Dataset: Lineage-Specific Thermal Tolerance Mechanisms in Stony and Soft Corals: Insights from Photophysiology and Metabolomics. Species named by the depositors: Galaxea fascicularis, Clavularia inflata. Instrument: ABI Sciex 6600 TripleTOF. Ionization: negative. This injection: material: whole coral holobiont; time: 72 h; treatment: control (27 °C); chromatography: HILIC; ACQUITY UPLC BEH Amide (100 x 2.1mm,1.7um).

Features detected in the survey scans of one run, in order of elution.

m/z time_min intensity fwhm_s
480.381 1.07 8.5e6 18
194.046 1.07 6.4e6 7
782.615 1.07 6.3e6 15
281.249 1.07 5.9e6 8
408.242 1.07 4.6e6 7
315.197 1.07 4.5e6 5
885.482 1.07 3.6e6 5
230.997 1.07 2.7e6 8
199.061 1.07 2.6e6 5
110.000 1.07 2.5e6 12
161.995 1.07 2.3e6 24
157.014 1.07 2.2e6 2
136.943 1.07 1.9e6 9
115.004 1.07 1.9e6 5
95.025 1.07 1.6e6 6
635.221 1.07 1.6e6 5
184.062 1.07 1.6e6 9
100.004 1.07 1.4e6 5
155.071 1.07 1.4e6 3
120.057 1.07 1.4e6 4
265.083 1.07 9.9e5 5
333.207 1.08 1.2e7 9
248.080 1.08 7.7e6 14
255.233 1.08 5.9e6 11
462.299 1.08 5.1e6 5
231.088 1.08 3.8e6 7
578.346 1.08 3.4e6 5
295.228 1.08 3.2e6 3
594.239 1.08 2.8e6 4
591.340 1.08 2.8e6 5
403.226 1.08 2.2e6 4
659.441 1.08 1.7e6 6
94.005 1.08 1.5e6 5
466.366 1.08 1.4e6 6
107.036 1.08 1.3e6 7
91.030 1.09 9.4e6 16
150.023 1.09 9.1e6 9
435.202 1.09 7.3e6 7
950.670 1.09 7.2e6 6
150.056 1.09 5.6e6 9
275.202 1.09 4.3e6 14
185.010 1.09 1.7e6 18
215.076 1.09 1.7e6 7
254.067 1.09 1.4e6 6
339.218 1.10 5.6e6 7
447.325 1.10 3.4e6 5
208.000 1.10 3.0e6 20
230.103 1.10 2.4e6 6
154.051 1.10 2.1e6 4
111.020 1.10 2.0e6 7
347.259 1.11 1.3e7 5
506.206 1.11 8.6e6 9
227.165 1.11 6.7e6 5
915.559 1.11 4.0e6 3
633.353 1.11 3.9e6 6
78.959 1.11 3.8e6 9
148.052 1.11 2.7e6 9
117.046 1.11 2.5e6 13
82.041 1.11 2.3e6 8
391.093 1.11 2.2e6 6
102.010 1.11 2.1e6 15
177.041 1.11 1.4e6 6
134.000 1.12 6.9e6 76
101.024 1.12 6.8e6 10
75.009 1.12 5.4e6 14
209.118 1.12 4.0e6 9
101.319 1.12 4.0e6 8
291.197 1.12 3.9e6 13
195.051 1.12 3.8e6 6
178.037 1.12 3.8e6 11
139.938 1.12 2.6e6 9
87.020 1.13 7.0e6 16
453.370 1.13 6.7e6 15
606.325 1.13 6.1e6 8
837.483 1.13 4.3e6 9
429.278 1.13 2.8e6 6
109.942 1.13 1.7e6 29
811.562 1.14 1.2e7 7
552.284 1.14 3.9e6 8
280.083 1.14 3.9e6 12
820.532 1.14 2.9e6 5
576.331 1.14 2.6e6 10
492.190 1.14 2.4e6 8
182.997 1.15 1.3e7 8
833.544 1.15 1.3e7 7
101.321 1.15 9.0e6 7
524.189 1.15 7.5e6 9
578.311 1.15 4.2e6 6
603.342 1.15 3.8e6 9
261.062 1.15 3.8e6 9
403.247 1.15 3.4e6 3
98.025 1.15 3.2e6 9
220.062 1.15 2.8e6 18
177.039 1.15 2.8e6 9
188.399 1.15 2.7e6 14
253.093 1.15 2.5e6 11
84.028 1.15 2.0e6 9
101.571 1.15 2.0e6 7
276.197 1.15 1.8e6 9
497.168 1.15 1.7e6 11
610.336 1.17 4.9e6 7
839.496 1.17 3.2e6 9
917.573 1.17 3.2e6 9
454.373 1.17 2.9e6 5
171.030 1.17 2.5e6 7
322.105 1.17 2.2e6 7
124.972 1.17 1.6e6 35
435.288 1.18 1.0e7 11
550.315 1.18 1.0e7 9
205.000 1.18 9.9e6 74
510.173 1.18 5.4e6 16
819.529 1.18 4.9e6 8
797.547 1.18 4.6e6 7
105.046 1.18 4.1e6 12
110.025 1.18 4.0e6 40
981.720 1.18 3.7e6 4
463.319 1.18 2.9e6 5
269.212 1.18 2.8e6 4
783.532 1.18 2.5e6 3
580.326 1.19 9.3e6 6
491.187 1.19 7.5e6 8
124.040 1.19 7.0e6 13
79.030 1.19 5.2e6 17
815.497 1.19 2.8e6 9
251.166 1.19 2.4e6 5
351.254 1.19 2.4e6 4
265.181 1.19 2.4e6 8
249.077 1.19 2.2e6 8
771.518 1.20 4.8e6 9
100.999 1.20 4.7e6 18
135.020 1.20 4.5e6 7
303.099 1.20 3.8e6 18
331.192 1.20 3.6e6 14
813.483 1.20 3.4e6 9
980.716 1.20 3.3e6 5
757.503 1.20 2.9e6 10
125.996 1.20 2.8e6 12
805.513 1.20 2.5e6 3
114.934 1.20 2.5e6 55
118.927 1.20 1.9e6 9
198.041 1.20 1.7e6 40
114.020 1.20 1.3e6 9
124.004 1.21 1.1e7 6
103.015 1.21 1.1e7 5
117.929 1.21 5.3e6 57
726.553 1.21 5.0e6 9
311.223 1.21 4.8e6 7
566.311 1.21 4.2e6 7
791.499 1.21 3.8e6 11
795.518 1.21 3.2e6 9
167.108 1.21 2.9e6 3
966.703 1.21 2.1e6 5
449.304 1.21 1.7e6 5
289.181 1.21 1.7e6 6
265.148 1.21 1.6e6 13
85.054 1.21 1.6e6 11
949.594 1.21 1.5e6 7
505.342 1.21 1.5e6 7
467.278 1.21 1.5e6 6
98.033 1.21 1.0e6 4
309.207 1.22 9.9e6 5
477.172 1.22 3.6e6 4
125.061 1.22 3.3e6 8
436.292 1.22 2.6e6 11
377.215 1.22 2.4e6 7
319.228 1.22 2.1e6 7
85.029 1.22 2.0e6 7
439.354 1.22 1.6e6 5
350.205 1.22 1.5e6 5
761.451 1.22 1.4e6 9
177.067 1.22 1.4e6 9
969.525 1.22 1.3e6 9
206.004 1.22 1.2e6 12
572.418 1.22 1.1e6 12
635.221 1.22 9.4e5 7
401.120 1.22 8.4e5 7
591.305 1.23 9.8e6 9
337.239 1.23 3.4e6 6
466.365 1.23 2.5e6 13
110.000 1.23 2.3e6 90
952.685 1.23 2.2e6 6
139.059 1.23 1.7e6 11
383.109 1.23 1.6e6 9
526.241 1.23 1.5e6 5
178.844 1.23 1.4e6 8
588.448 1.23 1.3e6 7
219.066 1.23 1.3e6 10
816.501 1.23 1.2e6 4
293.176 1.23 1.2e6 7
126.056 1.23 1.1e6 5
115.051 1.23 1.1e6 7
445.271 1.23 1.1e6 6
1068.547 1.23 1.0e6 8
275.068 1.23 9.5e5 13
243.992 1.23 8.9e5 26
151.015 1.23 8.8e5 18
96.960 1.23 7.7e5 3
221.118 1.23 7.5e5 5
307.192 1.24 8.6e6 11
403.136 1.24 2.1e6 10
